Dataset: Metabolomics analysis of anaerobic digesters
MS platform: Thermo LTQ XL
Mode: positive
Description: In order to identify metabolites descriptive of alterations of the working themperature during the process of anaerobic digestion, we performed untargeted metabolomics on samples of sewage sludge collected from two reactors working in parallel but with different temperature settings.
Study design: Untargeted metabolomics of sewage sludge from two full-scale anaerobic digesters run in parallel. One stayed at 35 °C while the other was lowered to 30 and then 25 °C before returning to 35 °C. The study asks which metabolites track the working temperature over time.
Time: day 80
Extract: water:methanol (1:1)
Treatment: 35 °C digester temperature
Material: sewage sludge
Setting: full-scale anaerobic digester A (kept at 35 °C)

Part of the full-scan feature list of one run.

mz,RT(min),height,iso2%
81.987,8.01,1.6e4,-
109.076,8.02,2.3e4,-
124.088,8.02,8.5e3,-
245.186,8.04,8.3e4,-
97.076,8.04,8.7e3,-
114.893,8.05,7.7e3,-
453.343,8.07,6.8e4,-
423.274,8.07,4.8e4,-
202.180,8.07,2.5e4,-
464.333,8.07,8.6e3,-
472.316,8.08,3.2e4,-
433.739,8.08,2.9e4,-
483.312,8.08,2.2e4,-
590.425,8.08,1.5e4,-
444.203,8.08,1.1e4,-
391.284,8.08,9.8e3,-
424.278,8.08,8.6e3,-
409.261,8.08,8.0e3,-
109.076,8.10,1.8e4,-
400.254,8.10,1.1e4,-
500.380,8.10,9.5e3,-
60.044,8.11,3.5e5,-
192.141,8.11,2.8e4,-
164.106,8.11,2.5e4,-
253.085,8.11,1.9e4,-
164.116,8.11,1.6e4,-
146.093,8.11,1.6e4,-
138.091,8.11,1.2e4,-
295.165,8.11,8.6e3,-
415.291,8.13,1.0e4,-
412.778,8.13,8.5e3,-
104.992,8.14,1.7e4,-
309.181,8.14,7.5e3,-
95.060,8.16,1.2e4,-
286.106,8.16,1.1e4,-
526.431,8.16,8.7e3,-
146.099,8.16,8.0e3,-
60.044,8.17,3.5e5,-
445.288,8.17,4.5e4,-
455.752,8.17,2.5e4,-
81.988,8.17,2.1e4,-
463.302,8.17,1.2e4,-
166.113,8.17,8.9e3,-
166.116,8.17,8.2e3,-
114.091,8.19,2.5e4,-
306.264,8.19,1.1e4,-
316.223,8.19,1.1e4,-
60.044,8.20,3.6e5,-
507.328,8.20,1.2e4,-
434.791,8.20,1.1e4,-
458.297,8.20,1.0e4,-
482.404,8.20,9.5e3,-
455.755,8.22,2.1e4,-
330.239,8.22,1.1e4,-
164.140,8.22,9.0e3,-
287.117,8.23,8.7e4,-
166.106,8.23,8.2e4,-
286.120,8.23,1.4e4,-
466.217,8.23,1.4e4,-
107.055,8.23,1.2e4,-
138.938,8.23,8.9e3,-
64.015,8.25,2.9e5,-
409.259,8.25,2.3e4,-
445.789,8.25,1.8e4,-
286.107,8.25,1.4e4,-
81.044,8.25,8.6e3,-
432.731,8.25,7.9e3,-
488.230,8.26,1.6e4,-
69.044,8.26,9.6e3,-
104.107,8.26,7.9e3,-
165.109,8.28,1.2e5,-
419.724,8.28,1.3e4,-
243.287,8.28,1.1e4,-
73.076,8.28,7.7e3,-
325.072,8.29,1.5e4,-
441.737,8.29,1.5e4,-
263.178,8.29,1.1e4,-
422.267,8.29,9.0e3,-
477.765,8.30,2.6e4,-
526.431,8.30,7.9e3,-
446.341,8.30,7.7e3,-
467.301,8.32,4.5e4,-
56.049,8.32,7.8e3,-
102.074,8.33,1.7e4,-
431.272,8.35,2.2e4,-
96.921,8.35,1.3e4,-
459.350,8.35,9.6e3,-
182.031,8.35,9.5e3,-
120.966,8.36,3.6e4,-
391.284,8.36,9.8e3,-
164.099,8.36,8.9e3,-
145.097,8.36,7.8e3,-
493.823,8.38,1.1e4,-
199.180,8.38,9.0e3,-
109.076,8.39,1.5e4,-
268.103,8.39,1.3e4,-
335.038,8.41,9.0e3,-
164.106,8.43,4.0e4,-
192.141,8.43,3.3e4,-
333.042,8.44,8.4e4,-
